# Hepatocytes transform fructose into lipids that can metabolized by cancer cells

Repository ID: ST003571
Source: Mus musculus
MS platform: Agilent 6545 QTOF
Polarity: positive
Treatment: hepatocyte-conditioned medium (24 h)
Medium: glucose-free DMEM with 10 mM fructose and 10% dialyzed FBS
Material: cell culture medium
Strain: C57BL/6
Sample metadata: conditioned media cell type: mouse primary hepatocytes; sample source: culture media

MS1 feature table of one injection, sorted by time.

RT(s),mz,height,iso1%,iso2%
504,1320.7,3.2e2,-,-
505,858.7,2.8e2,-,-
505,214.9,4.4e2,-,-
505,370.4,3.7e2,-,-
506,484.4,3.5e2,-,-
506,908.6,3.0e2,-,-
507,632.8,3.5e2,-,-
507,588.8,3.2e2,-,-
511,1012.7,3.5e2,-,-
512,667.5,3.3e2,-,-
513,1320.7,2.6e2,-,-
515,634.5,2.8e2,-,-
520,528.4,3.8e2,-,-
520,645.5,3.6e2,-,-
520,484.4,3.6e2,-,-
520,864.5,2.5e2,-,-
521,623.5,4.1e2,-,-
521,1188.7,3.0e2,-,-
522,257.3,3.8e2,-,-
523,456.8,3.5e2,-,-
523,808.8,2.6e2,-,-
525,398.4,4.6e2,-,-
525,820.5,2.8e2,-,-
526,892.5,4.1e2,-,-
527,601.4,4.9e2,-,-
527,412.9,4.6e2,-,-
527,836.7,4.0e2,-,-
527,660.8,4.0e2,-,-
527,858.7,3.7e2,-,-
528,601.9,4.0e2,-,-
528,265.3,2.5e2,-,-
528,430.4,5.6e2,-,-
529,588.8,2.7e2,-,-
530,434.8,5.3e2,-,-
532,281.3,2.7e2,-,-
533,579.4,4.6e2,-,-
533,572.4,3.8e2,-,-
533,227.2,4.0e2,-,-
533,390.9,3.0e2,-,-
534,488.5,5.6e2,-,-
534,579.9,3.7e2,-,-
534,210.2,2.9e2,-,-
535,209.2,4.6e2,-,-
536,459.4,3.7e2,-,-
536,1188.7,2.8e2,-,-
537,266.2,4.1e2,-,-
537,198.2,3.6e2,-,-
537,458.4,3.2e2,-,-
538,716.4,4.2e2,-,-
539,908.6,2.8e2,-,-
540,557.4,4.9e2,-,-
542,257.3,3.9e2,-,-
542,892.5,3.4e2,-,-
543,281.3,3.2e2,-,-
543,660.5,3.2e2,-,-
544,858.7,2.7e2,-,-
544,1012.7,3.7e2,-,-
545,236.9,4.0e2,-,-
545,535.4,4.5e2,-,-
545,1144.7,3.5e2,-,-
546,529.4,3.8e2,-,-
547,574.4,4.1e2,-,-
547,1166.7,3.2e2,-,-
548,616.5,2.8e2,-,-
549,632.8,3.7e2,-,-
550,672.4,3.6e2,-,-
550,513.4,4.0e2,-,-
551,682.8,2.5e2,-,-
553,528.4,3.7e2,-,-
554,456.8,3.2e2,-,-
554,390.9,3.1e2,-,-
554,660.6,3.8e2,-,-
554,1122.7,3.7e2,-,-
556,660.8,3.9e2,-,-
557,610.8,3.5e2,-,-
558,236.9,3.2e2,-,-
560,1166.7,2.6e2,-,-
561,858.7,3.1e2,-,-
562,214.9,3.9e2,-,-
562,588.8,3.6e2,-,-
563,892.5,3.1e2,-,-
563,265.3,3.1e2,-,-
565,660.5,4.1e2,-,-
566,748.8,5.7e2,-,-
566,528.4,3.3e2,-,-
567,431.4,4.0e2,-,-
567,1166.7,2.6e2,-,-
568,266.2,5.4e2,-,-
568,163.1,4.7e2,-,-
568,227.2,3.3e2,-,-
568,181.2,3.9e2,-,-
568,456.8,3.3e2,-,-
569,244.2,5.5e2,-,-
569,175.1,5.3e2,-,-
570,540.3,4.2e2,-,-
572,456.8,3.9e2,-,-
572,704.5,3.7e2,-,-
573,716.4,3.7e2,-,-
574,682.8,3.5e2,-,-
574,632.8,3.1e2,-,-
575,672.4,3.2e2,-,-
576,724.4,4.4e2,-,-
576,660.6,4.2e2,-,-
576,610.8,4.0e2,-,-
577,1144.7,3.5e2,-,-
577,858.7,3.3e2,-,-
577,832.6,3.3e2,-,-
579,214.9,3.8e2,-,-
582,412.9,5.0e2,-,-
582,848.5,4.8e2,-,-
582,632.8,3.6e2,-,-
583,703.5,4.2e2,-,-
583,236.9,3.4e2,-,-
583,808.8,2.6e2,-,-
584,528.4,2.7e2,-,-
585,540.3,4.1e2,-,-
585,659.4,3.5e2,-,-
587,563.6,3.8e2,-,-
587,637.4,3.4e2,-,-
587,610.8,2.8e2,-,-
587,726.8,2.7e2,-,-
587,738.4,4.1e2,-,-
588,858.7,3.2e2,-,-
589,892.5,3.4e2,-,-
591,588.8,2.8e2,-,-
594,726.8,3.5e2,-,-
594,214.9,3.3e2,-,-
594,858.7,3.0e2,-,-
598,924.8,3.1e2,-,-
598,672.4,2.5e2,-,-
598,638.0,2.6e2,-,-
599,654.8,3.3e2,-,-
599,892.5,2.8e2,-,-
599,703.5,3.7e2,-,-
601,610.8,4.1e2,-,-
601,1034.7,2.7e2,-,-
602,456.8,4.5e2,-,-
603,528.4,2.9e2,-,-
603,748.8,5.3e2,-,-
603,858.7,4.4e2,-,-
603,880.7,3.3e2,-,-
604,704.5,4.6e2,-,-
604,484.4,3.8e2,-,-
605,1012.7,3.7e2,-,-
607,588.8,2.3e2,-,-
608,571.4,3.5e2,-,-
609,660.0,3.5e2,-,-
610,616.0,3.8e2,-,-
610,924.8,2.8e2,-,-
611,458.4,4.2e2,-,-
611,228.2,4.3e2,-,-
612,769.5,3.0e2,-,-
612,214.9,5.5e2,-,-
612,301.2,4.9e2,-,-
612,302.2,4.9e2,-,-
612,892.5,3.8e2,-,-
613,257.3,5.2e2,-,-
613,660.5,4.4e2,-,-
613,632.8,4.3e2,-,-
613,262.3,3.1e2,-,-
613,265.3,4.8e2,-,-
613,278.2,3.7e2,-,-
613,565.5,3.6e2,-,-
614,748.8,5.3e2,-,-
614,326.3,3.2e2,-,-
614,836.8,5.1e2,-,-
614,484.4,4.0e2,-,-
614,682.8,3.8e2,-,-
615,236.9,5.6e2,-,-
615,610.8,3.8e2,-,-
616,748.0,3.6e2,-,-
616,431.4,2.9e2,-,-
617,638.0,4.3e2,-,-
617,747.5,3.6e2,-,-
617,565.5,3.2e2,-,-
617,571.9,3.1e2,-,-
617,572.4,4.3e2,-,-
617,858.7,3.3e2,-,-
618,924.8,3.0e2,-,-
620,1012.7,3.9e2,-,-
620,892.5,3.8e2,-,-
622,725.5,5.1e2,-,-
622,726.0,5.4e2,-,-
622,660.0,3.9e2,-,-
623,473.4,4.3e2,-,-
623,571.9,3.8e2,-,-
624,682.7,3.9e2,-,-
624,456.8,3.6e2,-,-
624,214.9,3.4e2,-,-
625,458.4,5.3e2,-,-
626,593.9,4.1e2,-,-
626,224.9,3.7e2,-,-
626,484.4,2.8e2,-,-
627,848.5,4.3e2,-,-
628,704.0,5.1e2,-,-
629,654.8,2.8e2,-,-
629,1034.7,3.2e2,-,-
630,528.4,4.6e2,-,-
630,214.9,3.6e2,-,-
630,747.5,2.4e2,-,-
